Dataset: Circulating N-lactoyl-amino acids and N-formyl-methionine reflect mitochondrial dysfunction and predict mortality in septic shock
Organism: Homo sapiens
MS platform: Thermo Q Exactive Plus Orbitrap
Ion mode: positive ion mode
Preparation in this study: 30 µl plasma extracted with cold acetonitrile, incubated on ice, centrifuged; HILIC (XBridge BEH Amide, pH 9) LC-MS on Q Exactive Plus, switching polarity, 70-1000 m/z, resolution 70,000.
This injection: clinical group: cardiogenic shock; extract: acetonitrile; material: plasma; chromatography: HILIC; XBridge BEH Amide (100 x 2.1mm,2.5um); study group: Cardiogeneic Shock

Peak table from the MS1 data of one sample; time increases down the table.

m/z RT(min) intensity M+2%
166.975 4.57 1.1e5 -
190.009 4.57 1.0e5 -
209.996 4.57 1.0e5 -
134.031 4.57 9.7e4 -
103.050 4.57 8.6e4 -
234.087 4.57 8.5e4 -
247.079 4.57 8.1e4 -
265.999 4.57 7.4e4 -
104.689 4.57 7.2e4 -
336.046 4.57 6.8e4 -
386.124 4.57 6.7e4 -
137.071 4.57 5.9e4 -
375.098 4.57 5.9e4 -
446.135 4.57 5.7e4 -
379.006 4.57 5.7e4 -
147.076 4.57 4.7e4 -
334.137 4.57 4.5e4 -
330.098 4.57 4.4e4 -
225.207 4.57 3.7e4 -
203.052 4.59 5.6e5 -
196.986 4.59 2.0e5 -
195.113 4.59 1.4e5 -
284.020 4.59 1.1e5 -
302.196 4.59 9.1e4 -
234.015 4.59 7.1e4 -
103.530 4.59 6.8e4 -
259.061 4.59 4.4e4 -
206.067 4.59 4.3e4 -
253.977 4.61 5.3e4 -
118.789 4.63 2.5e5 -
117.389 4.63 2.4e5 -
338.236 4.63 2.3e5 -
335.217 4.63 2.0e5 -
389.131 4.63 1.4e5 -
73.076 4.63 1.3e5 -
395.152 4.63 9.0e4 -
128.953 4.65 6.5e5 -
260.149 4.65 5.9e5 -
249.181 4.65 4.1e5 -
236.162 4.65 3.1e5 -
328.139 4.65 2.5e5 -
258.144 4.65 1.7e5 -
356.141 4.65 1.6e5 -
367.150 4.65 1.4e5 -
294.213 4.65 1.2e5 -
271.163 4.65 1.1e5 -
373.170 4.65 9.9e4 -
107.967 4.65 9.3e4 -
279.101 4.65 6.0e4 -
327.008 4.65 5.1e4 -
73.088 4.65 4.8e4 -
287.196 4.67 8.2e5 -
317.207 4.67 7.7e5 -
317.056 4.67 2.2e5 -
350.121 4.67 2.0e5 -
182.058 4.67 1.5e5 -
141.066 4.67 9.3e4 -
128.107 4.67 8.5e4 -
194.045 4.67 8.3e4 -
399.043 4.67 7.0e4 -
178.035 4.67 6.0e4 -
93.021 4.67 5.6e4 -
118.130 4.69 6.2e5 -
201.984 4.69 5.3e5 -
118.093 4.69 5.1e5 -
245.948 4.69 2.7e5 -
205.155 4.69 2.7e5 -
200.040 4.69 1.6e5 -
334.159 4.69 1.5e5 -
104.099 4.69 7.9e4 -
433.031 4.71 7.1e5 -
88.076 4.71 4.1e5 -
243.984 4.71 2.0e5 -
173.140 4.71 2.0e5 -
449.005 4.71 1.9e5 -
166.107 4.71 8.3e4 -
91.054 4.73 5.9e5 -
98.096 4.73 5.6e5 -
178.086 4.73 3.3e5 -
110.071 4.73 1.9e5 -
245.082 4.73 6.7e4 -
654.026 4.73 5.1e4 -
87.046 4.73 4.6e4 -
799.109 4.75 3.8e5 -
105.104 4.77 6.1e5 -
307.026 4.77 4.5e5 -
177.134 4.77 3.2e5 -
258.108 4.77 2.6e5 -
126.066 4.77 2.5e5 -
148.114 4.77 2.3e5 -
612.140 4.77 2.1e5 -
306.030 4.77 1.3e5 -
616.070 4.77 1.2e5 -
206.028 4.77 1.0e5 -
275.074 4.77 9.1e4 -
634.121 4.77 8.6e4 -
441.056 4.77 7.9e4 -
298.022 4.77 7.3e4 -
206.081 4.77 7.1e4 -
242.019 4.77 6.7e4 -
